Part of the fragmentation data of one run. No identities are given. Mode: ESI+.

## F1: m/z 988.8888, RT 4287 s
m/z	I
578.8828	116
605.7533	101
929.1836	127
930.8007	124
943.2422	107
944.2424	103
954.2609	136
970.1479	480
971.1927	1000
972.3391	307

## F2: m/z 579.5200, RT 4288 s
m/z	I
149.1965	326
165.2052	309
504.6869	1000
522.7259	227

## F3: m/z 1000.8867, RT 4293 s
m/z	I
572.4934	102
717.0938	160
719.0679	159
855.3668	157
926.2776	139
941.3193	216
942.2778	252
983.2534	1000
984.3030	354
985.2159	274

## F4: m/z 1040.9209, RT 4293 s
m/z	I
605.8330	94
701.8655	102
977.9656	83
981.2594	215
988.1050	79
1005.3727	112
1006.1431	108
1007.4298	97
1023.2119	1000
1024.0291	103

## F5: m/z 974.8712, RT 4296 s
m/z	I
675.0251	414
689.0413	317
693.7694	301
787.3225	285
911.4489	341
916.0972	854
930.3621	265
957.0732	1000
958.3481	945
959.2393	344

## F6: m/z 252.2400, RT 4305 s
m/z	I
138.1730	178
140.1790	179
180.1985	1000
180.8281	93

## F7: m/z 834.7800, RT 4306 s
m/z	I
172.1579	310
184.0726	1000
228.8791	278
295.3661	349
437.2068	305
594.6521	553
609.6635	474
610.6672	959
736.5277	359
832.1563	364

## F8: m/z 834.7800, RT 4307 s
m/z	I
539.0575	274
549.7341	289
550.6758	437
551.7723	373
566.9202	282
576.8342	693
577.8162	544
594.9622	346
817.1946	1000
818.1622	401

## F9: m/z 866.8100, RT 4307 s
m/z	I
564.7468	374
565.7436	609
566.7498	969
567.7373	1000
578.7277	708
579.7572	891
591.7340	245
592.7786	792
593.7493	1000
850.1536	336

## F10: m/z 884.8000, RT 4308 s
m/z	I
561.7666	105
600.8132	76
601.7429	1000
603.7623	118
613.8637	45
626.7747	91
627.7623	204
866.2290	55
867.1770	165
868.0751	496

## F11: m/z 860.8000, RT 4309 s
m/z	I
95.0860	281
97.9442	283
184.0738	1000
210.1903	280
214.0602	272
298.8737	261
366.4441	334
388.8326	319
476.1097	267
534.6387	283

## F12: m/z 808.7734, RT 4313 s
m/z	I
509.8057	147
535.6726	64
537.9423	71
563.8432	163
749.8872	77
752.9369	62
773.0153	57
774.1034	95
791.0967	1000
792.1295	294

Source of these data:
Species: Homo sapiens
Acquired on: LTQ Orbitrap Velos
Method: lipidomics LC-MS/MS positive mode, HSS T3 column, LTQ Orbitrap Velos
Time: 36 h
Material: primary human airway epithelial cells
Treatment: icMERS-CoV infection
Dataset: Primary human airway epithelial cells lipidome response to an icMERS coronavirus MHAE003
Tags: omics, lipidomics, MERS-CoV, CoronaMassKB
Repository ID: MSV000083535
